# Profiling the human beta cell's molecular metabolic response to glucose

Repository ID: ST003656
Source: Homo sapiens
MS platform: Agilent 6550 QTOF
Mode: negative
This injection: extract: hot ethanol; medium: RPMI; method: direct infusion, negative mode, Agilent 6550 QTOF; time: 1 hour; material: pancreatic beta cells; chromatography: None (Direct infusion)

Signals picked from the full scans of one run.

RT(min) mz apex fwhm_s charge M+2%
0.17 390.239 1.3e5 8 1 -
0.17 785.473 1.3e5 6 1 40
0.17 901.363 1.1e5 11 - -
0.17 410.967 1.1e5 5 - -
0.17 136.892 1.1e5 9 - -
0.17 412.964 9.7e4 6 - -
0.17 249.080 9.0e4 6 - -
0.17 572.480 8.8e4 7 1 35
0.17 613.089 8.2e4 7 1 68
0.17 344.860 7.7e4 7 - -
0.17 520.963 7.4e4 8 - -
0.17 470.923 7.2e4 5 - -
0.17 452.956 7.2e4 6 - -
0.17 470.824 6.6e4 7 - -
0.17 396.994 6.3e4 7 - -
0.17 454.953 6.2e4 6 - -
0.17 412.864 5.9e4 7 - -
0.17 468.926 5.7e4 5 - -
0.17 480.970 5.5e4 9 - -
0.17 562.951 5.3e4 8 - -
0.17 386.848 5.1e4 7 - -
0.17 536.933 5.1e4 7 - -
0.17 401.009 5.0e4 9 - -
0.17 171.012 4.7e4 6 - -
0.17 302.871 4.6e4 7 - -
0.17 234.864 4.4e4 6 - -
0.17 538.930 4.3e4 6 - -
0.17 428.836 4.1e4 7 - -
0.17 438.880 4.0e4 7 - -
0.17 522.959 4.0e4 8 - -
0.17 423.011 3.9e4 9 - -
0.17 250.834 3.9e4 4 - -
0.17 472.920 3.9e4 5 - -
0.17 671.048 3.7e4 6 - -
0.17 596.788 3.7e4 6 - -
0.17 554.901 3.6e4 6 - -
0.17 496.941 3.6e4 6 - -
0.17 673.045 3.6e4 6 - -
0.17 268.802 3.5e4 4 - -
0.17 630.956 3.5e4 9 - -
0.17 504.762 3.3e4 6 - -
0.17 578.922 3.3e4 7 - -
0.17 570.871 3.3e4 5 - -
0.17 552.904 3.3e4 6 - -
0.17 414.961 3.3e4 5 - -
0.17 368.982 3.3e4 6 - -
0.17 346.856 3.2e4 7 - -
0.17 318.842 3.2e4 6 - -
0.17 630.726 3.1e4 6 3 -
0.17 571.104 3.0e4 7 - -
0.17 646.928 3.0e4 7 - -
0.17 465.000 3.0e4 8 - -
0.17 682.589 3.0e4 7 1 -
0.17 472.820 2.9e4 6 - -
0.17 614.755 2.9e4 6 - -
0.17 280.952 2.9e4 6 - -
0.17 175.061 2.8e4 10 - -
0.17 794.546 2.8e4 6 1 -
0.17 416.980 2.8e4 7 - -
0.17 428.938 2.8e4 4 - -
0.17 330.885 2.8e4 7 - -
0.17 486.896 2.7e4 4 - -
0.17 432.202 2.7e4 6 - -
0.17 512.913 2.6e4 6 - -
0.17 220.891 2.6e4 6 - -
0.17 520.733 2.6e4 5 - -
0.17 510.915 2.4e4 5 - -
0.17 662.899 2.4e4 6 - -
0.17 903.369 2.4e4 10 - -
0.17 586.841 2.3e4 3 - -
0.17 830.851 2.3e4 6 - -
0.17 496.840 2.3e4 6 - -
0.17 596.889 2.3e4 6 - -
0.17 620.911 2.3e4 6 - -
0.17 388.844 2.3e4 6 - -
0.17 814.880 2.3e4 6 - -
0.17 568.874 2.2e4 4 - -
0.17 848.818 2.2e4 6 - -
0.17 792.533 2.2e4 7 - -
0.17 731.003 2.2e4 4 - -
0.17 484.985 2.2e4 8 - -
0.17 394.767 2.2e4 4 - -
0.17 254.828 2.2e4 4 - -
0.17 334.812 2.1e4 4 - -
0.17 880.760 2.1e4 5 - -
0.17 678.638 2.0e4 4 - -
0.17 325.252 2.0e4 8 - -
0.17 622.907 1.9e4 5 - -
0.17 456.950 1.9e4 6 - -
0.17 704.887 1.9e4 6 - -
0.17 218.103 1.9e4 7 - -
0.17 530.879 1.9e4 3 - -
0.17 418.790 1.9e4 4 - -
0.17 403.005 1.8e4 8 - -
0.17 526.885 1.8e4 3 - -
0.17 245.043 1.8e4 9 - -
0.17 179.056 1.8e4 8 - -
0.17 671.266 1.8e4 4 - -
0.17 722.854 1.7e4 5 - -
0.17 729.007 1.7e4 3 - -
